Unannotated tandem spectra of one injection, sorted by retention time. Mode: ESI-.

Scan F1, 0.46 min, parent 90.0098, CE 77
ion at 44.567, 7; ion at 46.906, 7; ion at 85.520, 7; ion at 88.064, 9; ion at 90.010, 100

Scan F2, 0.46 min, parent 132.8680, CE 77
ion at 41.015, 6; ion at 65.015, 22; ion at 106.041, 12; ion at 132.868, 100

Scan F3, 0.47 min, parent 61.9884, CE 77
ion at 45.994, 6; ion at 61.989, 100

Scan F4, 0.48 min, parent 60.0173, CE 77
ion at 59.985, 3; ion at 60.017, 100

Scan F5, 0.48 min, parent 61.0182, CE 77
ion at 60.993, 1; ion at 61.018, 100

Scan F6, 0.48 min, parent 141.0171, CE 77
ion at 58.030, 3; ion at 59.014, 100; ion at 114.010, 3

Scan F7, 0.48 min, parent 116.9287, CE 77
ion at 90.010, 5; ion at 99.926, 33; ion at 116.929, 100

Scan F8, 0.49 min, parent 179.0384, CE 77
ion at 61.828, 85; ion at 69.704, 84; ion at 93.631, 100; ion at 151.284, 81

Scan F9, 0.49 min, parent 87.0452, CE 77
ion at 50.722, 16; ion at 87.046, 100

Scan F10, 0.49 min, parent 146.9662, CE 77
ion at 41.015, 10; ion at 51.917, 6; ion at 61.988, 100; ion at 105.046, 11; ion at 106.042, 9; ion at 120.057, 22

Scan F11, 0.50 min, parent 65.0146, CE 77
ion at 64.007, 4; ion at 65.015, 100

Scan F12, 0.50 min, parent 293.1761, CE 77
ion at 71.014, 6; ion at 96.960, 5; ion at 192.117, 7; ion at 220.147, 53; ion at 221.155, 100; ion at 236.106, 77; ion at 274.882, 8; ion at 293.180, 5

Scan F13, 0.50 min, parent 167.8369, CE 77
ion at 40.649, 4; ion at 47.312, 4; ion at 50.471, 5; ion at 50.839, 4; ion at 62.820, 4; ion at 79.331, 4; ion at 113.325, 4; ion at 132.868, 100; ion at 167.837, 16

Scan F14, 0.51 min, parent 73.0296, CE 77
ion at 73.030, 100

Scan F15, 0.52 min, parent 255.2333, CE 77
ion at 154.948, 2; ion at 255.233, 100

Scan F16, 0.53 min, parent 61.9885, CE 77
ion at 45.994, 7; ion at 61.988, 100

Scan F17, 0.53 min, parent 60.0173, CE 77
ion at 59.985, 2; ion at 60.017, 100

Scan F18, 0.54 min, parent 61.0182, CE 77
ion at 60.993, 2; ion at 61.018, 100

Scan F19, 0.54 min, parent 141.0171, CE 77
ion at 59.014, 100

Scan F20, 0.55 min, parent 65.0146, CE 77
ion at 64.007, 3; ion at 65.015, 100

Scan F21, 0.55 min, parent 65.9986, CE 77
ion at 50.300, 4; ion at 65.999, 100

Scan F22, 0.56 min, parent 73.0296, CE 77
ion at 73.030, 100

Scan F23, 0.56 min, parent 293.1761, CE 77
ion at 71.014, 7; ion at 96.960, 3; ion at 192.117, 7; ion at 220.147, 54; ion at 221.155, 100; ion at 221.183, 4; ion at 236.106, 66; ion at 274.882, 7; ion at 293.178, 4

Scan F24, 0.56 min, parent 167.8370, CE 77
ion at 81.395, 4; ion at 103.224, 4; ion at 121.475, 4; ion at 123.184, 4; ion at 132.868, 100; ion at 142.897, 5; ion at 149.359, 4; ion at 167.837, 11

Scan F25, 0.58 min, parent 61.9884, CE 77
ion at 45.994, 7; ion at 61.988, 100

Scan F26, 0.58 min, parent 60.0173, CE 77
ion at 59.985, 3; ion at 60.017, 100

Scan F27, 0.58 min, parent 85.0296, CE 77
ion at 40.644, 30; ion at 85.030, 100

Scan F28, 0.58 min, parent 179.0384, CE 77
ion at 56.254, 96; ion at 58.917, 93; ion at 70.165, 87; ion at 98.254, 89; ion at 130.366, 100; ion at 168.001, 99

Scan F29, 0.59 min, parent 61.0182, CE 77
ion at 60.993, 1; ion at 61.018, 100

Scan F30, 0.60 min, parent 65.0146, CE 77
ion at 64.007, 3; ion at 65.015, 100

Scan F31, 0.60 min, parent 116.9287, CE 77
ion at 55.063, 2; ion at 60.058, 2; ion at 90.010, 7; ion at 99.926, 38; ion at 116.929, 100

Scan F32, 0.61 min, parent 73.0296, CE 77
ion at 73.030, 100

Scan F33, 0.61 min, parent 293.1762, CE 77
ion at 71.014, 7; ion at 96.961, 5; ion at 192.116, 8; ion at 193.160, 4; ion at 220.147, 57; ion at 221.155, 100; ion at 221.183, 4; ion at 236.106, 63; ion at 274.881, 8; ion at 293.180, 5

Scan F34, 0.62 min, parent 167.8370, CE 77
ion at 73.060, 6; ion at 132.868, 100; ion at 165.099, 5; ion at 167.837, 20

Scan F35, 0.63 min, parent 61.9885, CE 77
ion at 45.994, 8; ion at 61.989, 100

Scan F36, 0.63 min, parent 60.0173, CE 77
ion at 59.985, 3; ion at 60.017, 100

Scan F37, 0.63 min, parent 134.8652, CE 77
ion at 65.014, 3; ion at 92.069, 3; ion at 99.926, 7; ion at 134.866, 100

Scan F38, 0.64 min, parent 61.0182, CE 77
ion at 48.997, 1; ion at 50.072, 1; ion at 61.018, 100

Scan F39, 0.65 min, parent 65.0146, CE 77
ion at 64.007, 2; ion at 65.015, 100

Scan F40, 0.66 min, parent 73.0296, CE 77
ion at 73.030, 100

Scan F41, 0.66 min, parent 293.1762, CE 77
ion at 71.014, 5; ion at 96.960, 3; ion at 192.116, 7; ion at 193.160, 4; ion at 218.096, 3; ion at 220.147, 54; ion at 221.155, 100; ion at 236.106, 53; ion at 274.883, 3

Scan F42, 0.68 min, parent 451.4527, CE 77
ion at 50.162, 4; ion at 451.453, 100

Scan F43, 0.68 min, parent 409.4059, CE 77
ion at 409.262, 1; ion at 409.313, 11; ion at 409.406, 100

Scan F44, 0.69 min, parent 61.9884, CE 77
ion at 45.994, 7; ion at 61.988, 100

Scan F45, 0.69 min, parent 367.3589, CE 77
ion at 79.957, 1; ion at 367.359, 100

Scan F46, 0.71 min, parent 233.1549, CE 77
ion at 233.095, 1; ion at 233.106, 1; ion at 233.155, 100; ion at 233.191, 25; ion at 233.216, 1

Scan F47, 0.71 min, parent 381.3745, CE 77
ion at 59.014, 1; ion at 79.957, 5; ion at 96.960, 2; ion at 253.092, 1; ion at 267.108, 1; ion at 311.152, 1; ion at 381.378, 100

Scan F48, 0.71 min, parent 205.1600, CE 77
ion at 189.129, 1; ion at 205.160, 100

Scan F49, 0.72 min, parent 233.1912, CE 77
ion at 233.095, 1; ion at 233.107, 1; ion at 233.155, 100; ion at 233.191, 19; ion at 233.217, 1; ion at 233.254, 1

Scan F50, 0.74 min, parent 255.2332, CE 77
ion at 255.162, 1; ion at 255.179, 1; ion at 255.233, 100; ion at 255.303, 1

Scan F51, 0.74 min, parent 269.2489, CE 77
ion at 57.035, 1; ion at 269.249, 100

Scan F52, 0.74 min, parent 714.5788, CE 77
ion at 79.957, 10; ion at 183.012, 4; ion at 339.200, 44; ion at 339.327, 32; ion at 374.245, 100

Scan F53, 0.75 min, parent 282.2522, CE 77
ion at 155.091, 1; ion at 282.252, 100

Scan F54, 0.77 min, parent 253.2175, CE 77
ion at 253.149, 1; ion at 253.218, 100

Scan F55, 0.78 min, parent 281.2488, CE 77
ion at 281.249, 100; ion at 281.331, 1

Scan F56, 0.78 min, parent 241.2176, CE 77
ion at 225.027, 1; ion at 241.218, 100

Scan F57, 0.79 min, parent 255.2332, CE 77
ion at 255.233, 100

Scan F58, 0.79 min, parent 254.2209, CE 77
ion at 254.151, 1; ion at 254.221, 100

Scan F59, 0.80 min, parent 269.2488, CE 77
ion at 269.172, 1; ion at 269.216, 5; ion at 269.249, 100

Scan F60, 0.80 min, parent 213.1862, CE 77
ion at 213.131, 1; ion at 213.186, 100; ion at 213.229, 1; ion at 213.239, 1

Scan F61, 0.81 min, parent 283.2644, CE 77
ion at 283.182, 1; ion at 283.265, 100

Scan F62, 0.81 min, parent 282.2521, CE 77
ion at 282.252, 100; ion at 282.335, 1

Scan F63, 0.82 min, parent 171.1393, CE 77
ion at 126.997, 1; ion at 171.139, 100

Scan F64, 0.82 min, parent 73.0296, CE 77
ion at 55.902, 1; ion at 73.030, 100

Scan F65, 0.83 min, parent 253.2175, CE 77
ion at 253.218, 100; ion at 253.288, 1

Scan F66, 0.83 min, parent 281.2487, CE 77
ion at 281.168, 1; ion at 281.249, 100

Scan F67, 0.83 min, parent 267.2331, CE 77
ion at 98.956, 1; ion at 267.233, 100

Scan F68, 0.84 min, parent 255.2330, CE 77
ion at 237.223, 1; ion at 255.233, 100

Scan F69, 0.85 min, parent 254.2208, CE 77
ion at 254.221, 100; ion at 254.292, 1

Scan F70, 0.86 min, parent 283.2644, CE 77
ion at 283.265, 100; ion at 283.332, 1; ion at 283.346, 1

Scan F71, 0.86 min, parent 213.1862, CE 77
ion at 169.161, 2; ion at 213.186, 100

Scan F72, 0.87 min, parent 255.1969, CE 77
ion at 255.208, 3; ion at 255.233, 100

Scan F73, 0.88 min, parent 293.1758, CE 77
ion at 71.014, 6; ion at 96.960, 6; ion at 136.090, 10; ion at 192.116, 14; ion at 193.160, 32; ion at 220.147, 49; ion at 221.155, 100; ion at 236.106, 66; ion at 249.186, 12; ion at 293.177, 11

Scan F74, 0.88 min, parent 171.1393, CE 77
ion at 171.102, 1; ion at 171.109, 1; ion at 171.139, 100

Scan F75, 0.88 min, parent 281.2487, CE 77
ion at 237.186, 2; ion at 281.249, 100

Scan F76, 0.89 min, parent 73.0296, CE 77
ion at 73.030, 100

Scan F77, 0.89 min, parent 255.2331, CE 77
ion at 255.206, 3; ion at 255.233, 100

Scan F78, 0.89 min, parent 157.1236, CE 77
ion at 157.124, 100; ion at 157.158, 1

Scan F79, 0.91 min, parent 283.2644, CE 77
ion at 283.187, 1; ion at 283.197, 1; ion at 283.265, 100

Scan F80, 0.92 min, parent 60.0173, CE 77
ion at 60.017, 100

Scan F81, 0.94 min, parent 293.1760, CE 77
ion at 71.014, 5; ion at 79.958, 10; ion at 96.960, 33; ion at 136.090, 7; ion at 192.115, 10; ion at 193.161, 28; ion at 220.147, 48; ion at 221.155, 100; ion at 236.105, 54; ion at 293.178, 32

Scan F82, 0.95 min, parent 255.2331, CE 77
ion at 255.162, 1; ion at 255.233, 100

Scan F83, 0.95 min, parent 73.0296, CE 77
ion at 73.030, 100

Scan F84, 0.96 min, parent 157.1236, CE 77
ion at 59.014, 1; ion at 157.124, 100

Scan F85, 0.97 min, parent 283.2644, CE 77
ion at 283.265, 100; ion at 283.346, 1

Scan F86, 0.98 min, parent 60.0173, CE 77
ion at 60.017, 100

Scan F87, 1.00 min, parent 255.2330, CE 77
ion at 255.233, 100

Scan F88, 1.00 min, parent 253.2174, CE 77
ion at 209.155, 16; ion at 253.217, 100

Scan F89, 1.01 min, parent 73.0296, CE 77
ion at 73.030, 100

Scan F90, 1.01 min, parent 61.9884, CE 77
ion at 45.994, 7; ion at 61.988, 100

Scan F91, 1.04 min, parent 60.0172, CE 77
ion at 60.017, 100

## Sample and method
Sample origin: Escherichia coli
MS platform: Thermo Orbitrap Exploris 240
Preparation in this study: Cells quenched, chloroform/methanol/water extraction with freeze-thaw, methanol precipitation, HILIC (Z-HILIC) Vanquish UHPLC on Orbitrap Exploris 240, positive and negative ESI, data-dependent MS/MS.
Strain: clinical isolate
Material: bacterial cell pellet
Dose: 4x MIC
Time: 2 h
Study: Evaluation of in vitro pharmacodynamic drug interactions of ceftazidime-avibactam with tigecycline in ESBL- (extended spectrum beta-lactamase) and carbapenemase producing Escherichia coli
